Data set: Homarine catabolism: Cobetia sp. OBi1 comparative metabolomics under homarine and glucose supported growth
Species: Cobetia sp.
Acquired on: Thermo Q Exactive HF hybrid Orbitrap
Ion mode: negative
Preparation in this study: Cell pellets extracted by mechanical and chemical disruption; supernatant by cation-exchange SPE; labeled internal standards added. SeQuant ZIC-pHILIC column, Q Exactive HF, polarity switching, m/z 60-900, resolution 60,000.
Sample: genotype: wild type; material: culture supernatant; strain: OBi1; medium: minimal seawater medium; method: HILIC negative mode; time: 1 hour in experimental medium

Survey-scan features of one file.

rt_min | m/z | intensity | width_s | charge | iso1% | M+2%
19.28 | 213.074 | 4.1e5 | 11 | - | - | -
19.28 | 94.004 | 1.2e5 | 6 | - | - | -
19.28 | 76.987 | 1.1e5 | 13 | - | - | -
19.28 | 346.878 | 8.5e4 | 12 | - | - | -
19.28 | 108.039 | 7.4e4 | 12 | - | - | -
19.28 | 103.039 | 7.3e4 | 30 | - | - | -
19.28 | 191.093 | 6.8e4 | 20 | - | - | -
19.28 | 160.062 | 6.7e4 | 8 | - | - | -
19.28 | 116.034 | 6.5e4 | 5 | - | - | -
19.28 | 179.057 | 6.0e4 | 5 | - | - | -
19.28 | 215.083 | 6.0e4 | 15 | - | - | -
19.30 | 75.993 | 9.5e4 | 37 | - | - | -
19.30 | 61.036 | 8.8e4 | 90 | - | - | -
19.31 | 66.009 | 4.7e5 | 7 | - | - | -
19.31 | 76.003 | 1.5e5 | 8 | - | - | -
19.31 | 188.954 | 9.2e4 | 33 | - | - | -
19.31 | 294.904 | 7.9e4 | 10 | - | - | -
19.31 | 228.089 | 7.9e4 | 12 | - | - | -
19.31 | 191.057 | 6.0e4 | 8 | - | - | -
19.33 | 283.630 | 6.6e4 | 11 | - | - | -
19.33 | 102.019 | 5.2e4 | 8 | - | - | -
19.35 | 119.061 | 8.0e4 | 10 | - | - | -
19.35 | 172.976 | 6.2e4 | 7 | - | - | -
19.35 | 165.078 | 5.8e4 | 10 | - | - | -
19.35 | 147.030 | 5.8e4 | 11 | - | - | -
19.38 | 284.269 | 6.9e4 | 9 | - | - | -
19.38 | 214.934 | 5.4e4 | 14 | - | - | -
19.39 | 61.001 | 4.2e5 | 11 | - | - | -
19.39 | 61.017 | 1.1e5 | 21 | - | - | -
19.39 | 93.018 | 8.7e4 | 6 | - | - | -
19.41 | 214.080 | 4.8e5 | 130 | - | - | -
19.41 | 100.985 | 3.6e5 | 322 | - | - | -
19.41 | 227.128 | 9.0e4 | 36 | - | - | -
19.41 | 115.003 | 8.1e4 | 32 | - | - | -
19.42 | 146.024 | 8.3e4 | 9 | - | - | -
19.44 | 98.024 | 2.8e5 | 7 | - | - | -
19.46 | 244.905 | 6.7e4 | 16 | - | - | -
19.47 | 473.283 | 5.7e4 | 8 | - | - | -
19.49 | 141.000 | 2.9e5 | 33 | - | - | -
19.49 | 212.132 | 1.0e5 | 15 | - | - | -
19.49 | 172.976 | 5.9e4 | 6 | - | - | -
19.50 | 212.018 | 9.3e4 | 15 | - | - | -
19.50 | 61.027 | 8.8e4 | 45 | - | - | -
19.50 | 127.014 | 6.5e4 | 8 | - | - | -
19.54 | 212.877 | 1.3e5 | 51 | - | - | -
19.54 | 237.125 | 7.6e4 | 29 | - | - | -
19.54 | 152.035 | 7.4e4 | 63 | - | - | -
19.54 | 132.984 | 6.4e4 | 26 | - | - | -
19.54 | 117.091 | 5.8e4 | 16 | - | - | -
19.55 | 224.930 | 7.1e4 | 6 | - | - | -
19.57 | 65.997 | 2.7e5 | 13 | - | - | -
19.57 | 120.019 | 1.2e5 | 7 | - | - | -
19.57 | 156.056 | 9.2e4 | 10 | - | - | -
19.57 | 146.055 | 8.2e4 | 21 | - | - | -
19.57 | 164.082 | 7.4e4 | 6 | - | - | -
19.57 | 204.913 | 7.1e4 | 9 | - | - | -
19.57 | 159.030 | 6.5e4 | 15 | - | - | -
19.57 | 154.062 | 6.4e4 | 9 | - | - | -
19.57 | 176.083 | 6.2e4 | 18 | - | - | -
19.58 | 85.040 | 7.1e4 | 11 | - | - | -
19.58 | 71.013 | 7.0e4 | 21 | - | - | -
19.58 | 143.036 | 5.9e4 | 12 | - | - | -
19.58 | 211.074 | 5.9e4 | 14 | - | - | -
19.58 | 226.074 | 5.3e4 | 12 | - | - | -
19.58 | 124.047 | 5.2e4 | 6 | - | - | -
19.60 | 238.949 | 6.3e4 | 11 | - | - | -
19.62 | 141.030 | 7.6e4 | 15 | - | - | -
19.62 | 82.960 | 7.0e4 | 24 | - | - | -
19.62 | 117.928 | 6.0e4 | 5 | - | - | -
19.62 | 84.027 | 5.4e4 | 10 | - | - | -
19.63 | 137.046 | 9.1e4 | 18 | - | - | -
19.63 | 224.039 | 7.6e4 | 9 | - | - | -
19.63 | 196.936 | 7.5e4 | 103 | - | - | -
19.63 | 63.961 | 6.8e4 | 11 | - | - | -
19.63 | 286.923 | 6.5e4 | 8 | - | - | -
19.65 | 107.037 | 8.6e4 | 8 | - | - | -
19.65 | 199.062 | 7.8e4 | 11 | - | - | -
19.65 | 126.030 | 7.1e4 | 6 | - | - | -
19.65 | 116.034 | 6.2e4 | 11 | - | - | -
19.65 | 241.085 | 5.6e4 | 7 | - | - | -
19.66 | 160.062 | 9.1e4 | 14 | - | - | -
19.66 | 165.041 | 6.6e4 | 24 | - | - | -
19.68 | 66.009 | 4.0e5 | 9 | - | - | -
19.68 | 90.009 | 3.2e5 | 9 | - | - | -
19.68 | 93.008 | 3.0e5 | 12 | - | - | -
19.68 | 76.987 | 1.6e5 | 8 | - | - | -
19.68 | 210.079 | 9.7e4 | 19 | - | - | -
19.68 | 177.042 | 7.1e4 | 12 | - | - | -
19.68 | 198.023 | 6.6e4 | 18 | - | - | -
19.68 | 174.078 | 6.3e4 | 11 | - | - | -
19.70 | 191.094 | 1.1e5 | 21 | - | - | -
19.70 | 165.078 | 1.1e5 | 16 | - | - | -
19.70 | 135.030 | 1.0e5 | 14 | - | - | -
19.70 | 178.062 | 9.5e4 | 22 | - | - | -
19.70 | 203.094 | 9.0e4 | 39 | - | - | -
19.70 | 217.073 | 7.6e4 | 6 | - | - | -
19.70 | 158.035 | 7.2e4 | 6 | - | - | -
19.70 | 142.040 | 6.9e4 | 15 | - | - | -
19.70 | 232.084 | 6.0e4 | 15 | - | - | -
19.70 | 244.905 | 5.7e4 | 5 | - | - | -
